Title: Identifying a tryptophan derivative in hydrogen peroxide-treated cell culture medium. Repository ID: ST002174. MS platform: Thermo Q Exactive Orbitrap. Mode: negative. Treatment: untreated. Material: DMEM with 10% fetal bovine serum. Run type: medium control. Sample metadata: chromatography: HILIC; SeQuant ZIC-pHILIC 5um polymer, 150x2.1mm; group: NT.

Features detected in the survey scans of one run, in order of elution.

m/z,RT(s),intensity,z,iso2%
367.991,722,7.9e4,-,-
250.007,722,3.0e4,-,-
324.946,724,6.8e4,-,-
404.105,724,3.3e4,-,-
532.135,724,2.5e4,-,-
175.024,725,7.3e4,-,-
134.046,725,5.1e4,-,-
152.046,725,4.2e4,-,-
246.968,726,1.1e5,-,-
364.982,726,2.8e4,-,-
159.067,728,5.7e4,-,-
86.024,728,5.1e4,-,-
135.043,728,4.6e4,-,-
137.035,728,2.7e4,-,-
136.040,728,2.5e4,-,-
145.051,729,1.8e5,-,-
163.062,729,1.6e5,-,-
91.029,729,1.5e5,-,-
122.035,729,1.2e5,-,-
121.051,729,1.0e5,-,-
134.035,729,6.3e4,-,-
171.067,729,5.9e4,-,-
175.062,729,4.8e4,-,-
131.035,730,1.3e5,-,-
68.013,730,6.6e4,-,-
108.019,730,6.1e4,-,-
157.051,733,6.1e4,-,-
171.067,733,5.8e4,-,-
117.019,733,3.2e4,-,-
94.963,734,6.8e4,-,-
112.018,734,3.6e4,-,-
230.080,734,2.5e4,-,-
68.049,736,5.9e4,-,-
441.961,736,5.4e4,-,-
146.027,736,5.0e4,-,-
216.007,736,3.9e4,-,-
381.044,736,3.1e4,-,-
71.053,736,2.4e4,-,-
211.999,737,1.4e5,-,-
427.020,737,6.7e4,-,-
426.023,737,5.0e4,-,-
229.998,737,3.5e4,-,-
207.941,737,3.1e4,-,-
269.942,737,2.9e4,-,-
233.982,737,2.8e4,-,-
196.020,737,2.4e4,-,-
428.016,738,4.7e4,-,-
249.985,738,2.6e4,-,-
94.996,740,6.9e4,-,-
112.061,740,3.6e4,-,-
167.996,741,7.5e4,-,-
160.024,741,5.9e4,-,-
91.039,743,7.1e4,-,-
145.045,743,5.4e4,-,-
280.104,743,3.7e4,-,-
144.981,744,5.9e4,-,-
94.963,745,6.6e4,-,-
318.980,745,6.2e4,-,-
336.899,745,4.1e4,1,-
105.037,745,3.7e4,-,-
344.976,745,3.3e4,-,-
150.030,747,1.6e5,-,-
166.995,747,8.7e4,-,-
134.972,747,5.7e4,-,-
396.957,747,5.1e4,1,-
180.957,747,3.5e4,-,-
136.862,747,2.9e4,-,-
194.939,748,7.2e4,-,-
122.967,748,4.7e4,-,-
206.988,748,3.0e4,-,-
173.957,749,1.6e5,1,-
156.942,749,1.2e5,-,-
162.959,749,5.2e4,-,-
166.957,749,3.8e4,-,-
134.960,749,2.6e4,-,-
91.039,751,7.4e4,-,-
140.965,751,5.5e4,-,-
258.921,751,2.6e4,-,-
232.924,752,1.9e5,-,-
322.045,752,6.7e4,1,-
286.912,752,5.7e4,-,-
310.902,752,5.1e4,-,-
188.939,752,4.5e4,-,-
239.016,752,2.6e4,-,-
155.946,752,2.6e4,-,-
184.967,752,2.6e4,-,-
209.934,752,2.5e4,-,-
174.954,753,1.0e5,-,-
210.931,753,9.9e4,-,-
91.029,753,8.6e4,-,-
323.042,753,7.4e4,-,-
222.915,753,3.6e4,-,-
159.067,753,3.4e4,-,-
171.067,753,3.0e4,-,-
276.932,753,2.5e4,-,-
152.970,753,2.4e4,-,-
313.931,755,9.4e4,1,10
336.062,755,5.1e4,-,-
170.832,755,3.9e4,-,-
236.953,755,2.5e4,-,-
